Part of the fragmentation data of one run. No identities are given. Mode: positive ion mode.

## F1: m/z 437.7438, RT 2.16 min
strong (>30%): 127.0873 155.0822 244.1302 283.1775 380.2304 129.1030 186.1244 70.0663
medium (5-30%): 126.0558 147.0773 98.0609 195.1139 252.1359 381.2329 245.1334 284.1803 167.1184 128.0901 156.0853 312.1805 227.1035
weak (<5%): 372.2259

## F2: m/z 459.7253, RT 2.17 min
strong (>30%): 459.7254 155.0827 127.0870 335.1566 335.6537 213.1244 457.2194 456.7159
medium (5-30%): 434.2058 344.1616 448.2086 310.1772 70.0663 448.7025 336.1554 383.6839 152.0591 252.1365 392.6898 280.1225 451.2141 434.7102

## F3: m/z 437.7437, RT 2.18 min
strong (>30%): 127.0872 155.0821 244.1302 283.1774 380.2297 129.1029 186.1246 70.0660
medium (5-30%): 126.0555 147.0772 98.0609 195.1134 381.2334 252.1354 284.1805 245.1330 167.1185 128.0901 156.0851 312.1799 227.1037 372.2250

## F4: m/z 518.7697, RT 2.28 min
strong (>30%): 155.0822 127.0871 244.1299 380.2285 253.1193
medium (5-30%): 205.0982 283.1771 126.0556 252.1350 235.1089 70.0663 195.1129 129.1017 233.0919 147.0774 128.0901 244.1654 477.2815 281.1153 245.1321 186.1235 156.0845

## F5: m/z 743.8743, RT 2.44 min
strong (>30%): 244.1297
medium (5-30%): 743.8727 147.0772 129.1030 186.1243 245.1325 226.1202 227.1046
weak (<5%): 155.0828 130.0501 283.1411 622.3123 355.1620 380.1925 354.1761 735.8561 70.0659 477.2524 252.1362 101.0719 127.0869 662.3592

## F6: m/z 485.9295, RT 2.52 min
strong (>30%): 155.0822 127.0872 380.2303 244.1302 283.1774
medium (5-30%): 126.0556 129.1029 252.1353 195.1137 477.2827 186.1246 70.0660 381.2335 312.1799 360.7060 167.1187 98.0609 409.2327 156.0855 147.0771 349.1879 128.0902

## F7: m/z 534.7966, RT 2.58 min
strong (>30%): 155.0822 127.0873 380.2308 244.1303 283.1776
medium (5-30%): 126.0557 195.1138 252.1352 70.0661 477.2825 129.1030 526.2993 98.0610 167.1187 360.7064 457.7592 349.1884 186.1247 409.2330 381.2338 156.0851 312.1802

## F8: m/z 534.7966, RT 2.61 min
strong (>30%): 155.0822 127.0873 380.2306 244.1300 283.1779
medium (5-30%): 126.0558 195.1137 252.1353 70.0660 477.2830 129.1026 98.0609 526.2985 167.1188 186.1246 457.7594 349.1875 409.2328 381.2330 360.7063 312.1804 156.0857

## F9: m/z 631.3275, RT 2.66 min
strong (>30%): 623.3517 244.1303 380.2306 496.2638 283.1777 526.2990 624.3546 129.1030 70.0660
medium (5-30%): 504.2469 110.0720 504.5816 186.1246 297.1625 197.1039 126.0557 477.2839 214.1308 345.6893 195.1134 497.2668 607.8113

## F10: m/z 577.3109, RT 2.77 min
strong (>30%): 155.0825 127.0876
medium (5-30%): 500.2737 252.1360 403.2206 70.0659 195.1138 451.7478 500.7749 403.7226 126.0560 226.1201 213.1249 354.6962 349.1878 156.0859 452.2484 244.1321 167.1190 98.0612 551.2969 577.3045

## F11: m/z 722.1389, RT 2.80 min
strong (>30%): 155.0827 244.1307 127.0876 380.2307
medium (5-30%): 252.1354 126.0556 195.1137 147.0775 477.2837 283.1787 70.0664 129.1034 226.1197 283.1424 245.1343 167.1193 349.1889 623.3524 574.3386 98.0608 683.6209 381.2328

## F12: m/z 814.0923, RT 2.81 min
strong (>30%): 244.1310 720.4067 814.0916 457.7606 623.3518 380.2307 226.1200 155.0826 283.1423 598.8267 129.1032 409.2341 458.2616 477.2809 599.3270 127.0873
medium (5-30%): 195.1143 721.4083 186.1250 360.7079 126.0561 283.1780

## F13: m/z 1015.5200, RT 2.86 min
strong (>30%): 1015.5200 244.1311
medium (5-30%): 155.0829 380.2310 127.0873 477.2842 495.2575 623.3512 937.9849 252.1366 720.4057 938.4824 574.3356 1012.1894 833.3939 1012.5149 283.1404
weak (<5%): 147.0771 1011.5121 245.1336 1011.8597 817.4569

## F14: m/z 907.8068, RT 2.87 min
strong (>30%): 244.1311 907.8057 380.2313 157.0987 720.4066 623.3548
medium (5-30%): 457.7608 598.8265 226.1202 155.0823 817.4595 185.0942 283.1422 283.1782 477.2844 599.3287 574.3387 70.0665 458.2628 467.2632 252.1356 818.4587

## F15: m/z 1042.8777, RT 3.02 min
strong (>30%): 1042.8782 155.0833
medium (5-30%): 127.0875 451.2697 252.1359 354.1795 915.4950 226.1205 915.0014 991.5173 916.0007 991.8558 648.3180 213.1227 244.1313 452.2726 1006.8504 297.1565 631.2895 689.8621 195.1152
weak (<5%): 690.3687

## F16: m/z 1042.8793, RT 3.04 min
strong (>30%): 1042.8796 155.0829
medium (5-30%): 127.0879 451.2688 226.1215 915.0027 252.1371 915.5020 354.1809 991.5235 548.7993 297.1597 991.1770 244.1324 70.0671 992.1880
weak (<5%): 689.8712 477.2518 1001.4916 916.0059 648.3096 690.3818

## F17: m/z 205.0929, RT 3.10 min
strong (>30%): 145.0196 100.9919 163.0296 189.0457 139.0531 161.0665 117.0395
medium (5-30%): 119.0033 181.0413 183.0808 126.0463 161.0131 136.0619 143.0032 148.0590 124.9917 205.0909 179.0238 104.0317 137.0116 152.0598 91.0248

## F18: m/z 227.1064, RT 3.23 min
strong (>30%): 145.0191 189.0452 163.0295 207.0565 100.9928 161.0661
medium (5-30%): 139.0541 181.0412 205.0941 183.0797 119.0034 126.0451 227.1058 148.0613 137.0151 104.0322 143.0027 112.9919 149.0145 205.0433 117.0405 151.0286

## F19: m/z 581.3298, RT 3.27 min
strong (>30%): 279.1368 261.1660 309.6932
medium (5-30%): 327.2173 280.1395 310.1936 214.1321 70.0665 247.1686 358.2196 213.1406 197.1066 195.1154 529.3180 299.2219 295.6944 424.2710 358.7196 406.7463 544.2822 266.1527 407.2473

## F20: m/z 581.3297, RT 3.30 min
strong (>30%): 279.1367 261.1664 309.6929 327.2175
medium (5-30%): 280.1390 310.1959 70.0665 358.2215 197.1056 214.1326 195.1146 247.1674 213.1416 424.2720 529.3163 328.2192 295.6954 299.2202 521.3224 266.1524 544.2850 301.6767

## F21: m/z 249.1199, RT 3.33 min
strong (>30%): 145.0189 189.0464 207.0560 233.0717 163.0293 100.9918 161.0670 227.1067 139.0538
medium (5-30%): 183.0809 205.0926 119.0040 249.1199 181.0398 126.0458 152.0603 161.0149 225.0672 174.0753 143.0010 190.0477 164.0349

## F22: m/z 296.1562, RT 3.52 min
strong (>30%): 278.0974 145.0196 110.0725 207.0585 161.0662 89.0616 120.0816 100.9941 234.0732 277.1018 251.0873 167.0254 83.0618 219.1049 163.0290 294.1451 126.0451 107.0516 189.0478
medium (5-30%): 249.1184

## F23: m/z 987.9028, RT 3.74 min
strong (>30%): 941.9227 941.4191 938.4146 938.9172 987.9037 582.2606 942.4237 203.1432
medium (5-30%): 939.4114 86.0956 500.3154 939.9066 453.2216 298.1820 837.3389 771.7998 929.4011 697.2856 167.0842 185.0973 837.8485 823.8385

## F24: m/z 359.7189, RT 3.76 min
strong (>30%): 89.0611 133.0881 110.0730 120.0834
medium (5-30%): 177.1154 143.1208 86.0991 223.0934 87.0470 313.1461 80.0553 207.0564 322.1581 218.1010 102.0691 268.1157 179.0952 233.0738 251.0802 131.0736 124.0828 90.0661

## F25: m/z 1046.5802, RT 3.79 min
strong (>30%): 729.4018 1046.5797 535.2947 632.3491 730.4048
medium (5-30%): 438.2421 536.2972 876.4706 633.3531 512.2928 731.4091 609.3456 415.2401 877.4742
weak (<5%): 341.1861 614.3361 931.5125 610.3481 634.3520 420.2293 439.2436 226.1225

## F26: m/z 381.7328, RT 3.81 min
strong (>30%): 89.0618 133.0886 183.1529 177.1150 156.1417
medium (5-30%): 102.0697 124.0833 73.0303 221.1387 134.0920 87.0465 80.0563 72.0822 184.1553 146.0964 155.1051 251.0880 144.0780 178.1190
weak (<5%): 359.1861 347.1718 131.0737

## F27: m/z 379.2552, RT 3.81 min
strong (>30%): 183.1528 89.0617 133.0887 156.1410
medium (5-30%): 177.1152 73.0304 102.0696 87.0459 72.0827 124.0825 277.1010 221.1420 90.0656 184.1557 80.0565
weak (<5%): 144.0793 157.1420 155.0997 189.0470 359.1862 199.0980 129.1042

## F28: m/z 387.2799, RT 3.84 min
strong (>30%): 205.1350
medium (5-30%): 178.1238 206.1381
weak (<5%): 179.1271 110.0741 196.1332 203.1227

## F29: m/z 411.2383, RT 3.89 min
strong (>30%): 120.0830 213.1268 143.1208 310.1811
medium (5-30%): 126.0582 70.0673 195.1169 407.2358 116.0727 98.0626 233.0834 194.1264 86.0993 300.1774 318.1882 171.1161 217.1384 121.0863 155.0846 408.2359 110.0742 167.1234

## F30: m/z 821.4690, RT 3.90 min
strong (>30%): 504.2899 407.2352 310.1814
medium (5-30%): 505.2928 213.1271 408.2388 821.4675 651.3602 195.1162 512.2946 311.1837 120.0831 609.3461
weak (<5%): 506.2963 415.2407 318.1858 652.3626 126.0574 484.2993 300.1748 818.4177 365.2235

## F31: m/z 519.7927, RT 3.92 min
strong (>30%): 235.1236 215.1433 86.0993
medium (5-30%): 207.1254 136.0784 166.0646 110.0735 132.1044 459.2448 236.1266 398.1907 197.1312 477.2592 243.1382 216.1424 120.0838 273.1386 431.2442 208.1304 370.1951 301.1370 84.0469

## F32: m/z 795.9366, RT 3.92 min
strong (>30%): 263.1435 229.1583 585.3113
medium (5-30%): 323.1752 586.3128 264.1468 474.2526 230.1604 699.2565 455.1858 70.0673 226.1228 245.0814 212.1449 295.1808 559.2447 584.2301 725.3827 587.3168 340.1556 503.7889 664.8684

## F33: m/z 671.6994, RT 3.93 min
strong (>30%): 263.1438
medium (5-30%): 323.1760 573.8010 70.0666 264.1473 664.8738 574.3046 665.3772 212.1436 226.1228 195.1162 585.3116 496.7649 166.0881 115.0888 252.1384 136.0779 101.0742 268.1449 120.0831 622.3268 665.8760

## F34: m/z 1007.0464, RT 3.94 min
strong (>30%): 1007.0446
medium (5-30%): 585.3110
weak (<5%): 263.1436 586.3185 323.1755 244.1332 878.4384 268.1465 861.9796 933.5078 875.4677 578.3226 325.1689 861.4828 488.2515 295.1797 700.3962 212.1428 355.1672 879.4368 714.3981 166.0922

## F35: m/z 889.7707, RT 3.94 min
strong (>30%): 244.1337
medium (5-30%): 389.1880 355.1680 136.0783 614.3048 226.1230 245.1366 857.4298 147.0802 227.1068 233.1308 211.1475 390.1898 278.1556 101.0729 183.1535 615.2988 261.1271 503.2669 354.1826 565.3079 356.1699

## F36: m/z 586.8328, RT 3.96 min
strong (>30%): 120.0831 327.2195 70.0670 261.1689 195.1166 438.2418
medium (5-30%): 214.1328 226.1240 309.6943 535.2950 116.0736 126.0581 299.2237 328.2242 439.2468 310.1974 167.1213 323.1790 233.1334 86.0991 424.2715 136.0793

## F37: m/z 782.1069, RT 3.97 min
strong (>30%): 309.6960 438.2436 535.2950 195.1160 226.1222 261.1676 358.2230 614.3422 729.3968 310.1949 233.1332 116.0730 420.2320 244.1324 517.2858 136.0777 323.1787 327.2177 734.4178 632.3464 439.2455 358.7229

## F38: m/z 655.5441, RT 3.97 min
strong (>30%): 136.0784
medium (5-30%): 110.0741 133.0642 137.0796 248.0927 275.1298 120.0829 119.0528 259.1078 129.1045 247.1355 279.1035 588.7885 86.0990 231.0671 258.1055 466.2245 391.2078 213.1217 91.0571 251.1088
weak (<5%): 588.2780

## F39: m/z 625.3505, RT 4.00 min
strong (>30%): 622.0385
medium (5-30%): 623.0416 540.0140 136.0784
weak (<5%): 558.0236 477.9967 120.0832 413.9865 476.0041 195.1177 338.2062 393.9786 70.0668 386.7310 415.9808 455.9923 233.1336 292.1745 389.2249 341.1892 373.9702 438.2367

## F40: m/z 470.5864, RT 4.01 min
strong (>30%): 225.1026 110.0735 86.0987 132.1043 235.1236 136.0787 372.1740
medium (5-30%): 197.1071 208.0761 207.1275 155.0841 424.7115 166.0636 167.0962 152.0852 226.1054 70.0670 120.0842 240.1759 195.0911 373.1754 133.0883

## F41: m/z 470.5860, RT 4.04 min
strong (>30%): 225.1021 110.0733 86.0985 136.0783 372.1726 132.1047
medium (5-30%): 235.1230 197.1062 208.0753 166.0644 207.1274 155.0847 152.0844 424.7124 167.0957 277.1237 226.1046 195.0917 120.0837 179.0957 70.0670 285.1398

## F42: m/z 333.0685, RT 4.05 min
strong (>30%): 333.0673
medium (5-30%): 149.0623 177.0561
weak (<5%): 202.1169

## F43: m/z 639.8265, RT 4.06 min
strong (>30%): 333.0679 263.1433
medium (5-30%): 323.1765 533.3185 334.0690 70.0672 212.1423 462.2793 264.1452 226.1213 585.3088 136.0778 195.1175 233.1321 505.3203 252.1369 261.1253 436.2654 155.0835 434.2838 101.0734 126.0576

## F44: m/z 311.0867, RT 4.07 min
strong (>30%): 156.0798 108.0466 156.0145
medium (5-30%): 92.0519 311.0867 245.1077 154.0640 173.0617 155.0711 218.0263 157.0826 230.0845
weak (<5%): 141.0559 127.0532 109.0501 157.0191 110.0627 157.0513 93.0578 158.0096 140.0484 125.0589

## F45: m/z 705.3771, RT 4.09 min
strong (>30%): 225.1031 426.2107 217.1387 245.1334 399.2684 235.1238 110.0730
medium (5-30%): 501.2205 705.3750 155.0850 208.0759 247.1187 427.2152 249.1271 329.1545 197.1079 166.0658 268.1719 614.2974 70.0667 277.1258 120.0842

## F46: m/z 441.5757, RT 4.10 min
strong (>30%): 110.0744 136.0788 257.1436 285.1420
medium (5-30%): 396.1699 235.1219 414.1838 86.0981 132.1052 207.1294 70.0681 120.0832 155.0834 397.1810 381.1973 111.0775 277.1208 212.1207 367.1974 382.2013 367.7010 381.7002

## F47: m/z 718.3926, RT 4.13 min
strong (>30%): 116.0727 120.0834 438.2426 195.1167 535.2983 226.1219 211.1486 670.4014 70.0670 614.3450 632.3511 126.0580 183.1529 155.0847 420.2330 712.3843 323.1769 557.3184 460.2608 341.1877 712.8872 536.3002

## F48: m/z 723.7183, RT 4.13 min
strong (>30%): 211.1485 183.1531 126.0578 195.1165 116.0732 70.0677 670.4041 438.2423 167.1205 120.0832 98.0628 86.0995 226.1215 460.2654 688.0219 632.3511
medium (5-30%): 712.3850 557.3193 323.1771 614.3396 655.3353 535.2971

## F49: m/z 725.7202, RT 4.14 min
strong (>30%): 126.0578 211.1484 183.1525 195.1168 98.0626 70.0670 116.0730 120.0833 167.1213 438.2421 712.3839 712.8877 557.3193
medium (5-30%): 670.4044 86.0981 226.1234 686.0162 363.2099 460.2615 535.2967 655.8423 688.0264

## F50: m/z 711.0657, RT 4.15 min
strong (>30%): 438.2433 116.0732 535.2979 195.1168 120.0833 226.1237 632.3534 70.0672 460.2642 420.2332 323.1775 126.0576 155.0850 614.3405 670.4010 211.1489 86.0992 341.1889 167.1211 517.2842 439.2436 212.1080

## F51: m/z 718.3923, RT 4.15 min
strong (>30%): 116.0730 438.2418 535.2968 195.1167 120.0831 211.1487 126.0571 70.0673 670.4041 226.1230 632.3486 614.3400 460.2635 420.2323 557.3168 712.3834 167.1208 183.1525 363.2103 323.1772 86.0984 155.0847

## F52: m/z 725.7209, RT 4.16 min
strong (>30%): 126.0573 211.1485 195.1164 70.0674 183.1528 120.0831 98.0620 116.0731 167.1214 86.0982 655.8384 155.0842 438.2407 686.0157 654.3356 670.4028 712.3821
medium (5-30%): 712.8865 557.3198 656.3433 653.6702 655.6732

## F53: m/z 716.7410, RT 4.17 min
strong (>30%): 438.2414 120.0837 116.0726 535.2952 70.0670 183.1528 670.4020 195.1167 226.1232 211.1488 460.2635 126.0574 557.3171 632.3515 712.3822 155.0834 341.1882 98.0619 614.3432 655.8398 323.1772 167.1207

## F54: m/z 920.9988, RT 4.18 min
strong (>30%): 279.1392 614.8400 615.3376 245.1192 421.2900 455.2595
medium (5-30%): 517.7770 195.1165 359.1772 605.3129 615.8363 280.1429 420.7288 469.2563 875.9767 136.0791 682.3978 875.4669 120.0834 518.2840 566.3154 372.2035

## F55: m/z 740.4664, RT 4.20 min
strong (>30%): 457.2739 197.1324 169.1367 261.1502 458.2745
medium (5-30%): 310.2187 171.1169 480.3258 284.2033 593.4138 86.0993 170.1401 129.1046 367.2398 381.2510 198.1358 571.3616 143.1218 740.4651 133.0890 481.3273 211.1476

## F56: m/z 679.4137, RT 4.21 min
strong (>30%): 348.1979 120.0828 201.1260 461.2871 173.1301 233.1706
medium (5-30%): 349.2021 303.1758 261.1679 219.1369 574.3700 462.2852 199.1856 443.2737 202.1310 227.1804 330.1868 70.0670 129.1032 546.3759 211.1488 573.8449

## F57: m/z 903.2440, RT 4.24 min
strong (>30%): 195.1171 126.0571 662.3735 729.4058 535.2957 662.8745 318.1527 116.0727 442.2567 632.3512 438.2424 441.9214 474.2704 614.3403 843.4788 70.0671 557.3163 843.9786 730.4064 226.1244 506.9579 219.1533

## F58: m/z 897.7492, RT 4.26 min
strong (>30%): 729.4055 535.2959 438.2412 662.3766 195.1173 632.3509 662.8765 126.0583 614.3429 318.1512 116.0736 472.2271 474.2724 557.3169 226.1232 730.4078 843.4752 120.0829 441.9196 843.9802 341.1898 233.1334

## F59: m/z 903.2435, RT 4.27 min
strong (>30%): 195.1166 662.3757 729.4059 126.0578 438.2441 474.2695 116.0728 535.2972 441.9191 662.8768 318.1505 614.3456 632.3512 442.2556 843.4748 70.0675 167.1217 557.3175 120.0840 233.1327 219.1529 843.9813

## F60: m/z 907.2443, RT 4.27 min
strong (>30%): 126.0581 195.1167 662.3744 729.4034 662.8782 70.0670 120.0833 847.2049 167.1212 474.2719 535.2963 438.2422 116.0732 846.9513 441.9205 843.9796 318.1555 219.1539 730.4057 98.0619 845.4487 845.7022

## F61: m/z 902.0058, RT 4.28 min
strong (>30%): 195.1165 662.8770 729.4050 662.3752 438.2438 126.0579 535.2976 318.1505 116.0736 614.3434 474.2683 441.9243 632.3514 843.4752 730.4070 226.1240 70.0676 843.9760 557.3172 233.1333 442.2542 167.1206

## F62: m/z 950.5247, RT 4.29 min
strong (>30%): 729.4078 535.2990 438.2435 458.2486 632.3529 430.2549 940.5305 730.4119 614.3418 318.1516 941.0333 557.3186 226.1238 195.1172 116.0739 341.1896 890.9968 876.4781 126.0584 843.4827 892.0007 536.3015

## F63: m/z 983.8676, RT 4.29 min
strong (>30%): 614.8400 615.3390 517.7842
medium (5-30%): 696.3832 615.8433 518.2839 469.2589 566.3135 566.8139 302.1555 420.7319 195.1168 697.3906 126.0575 129.1052 167.1225 616.3404 331.1836 136.0789 421.2303 458.2502 372.2060

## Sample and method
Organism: Homo sapiens
Mass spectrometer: maXis
Sample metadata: extract: methanol; time: time point 2; treatment: after tooth brushing; material: saliva
Title: SEED - Saliva Metabolomics
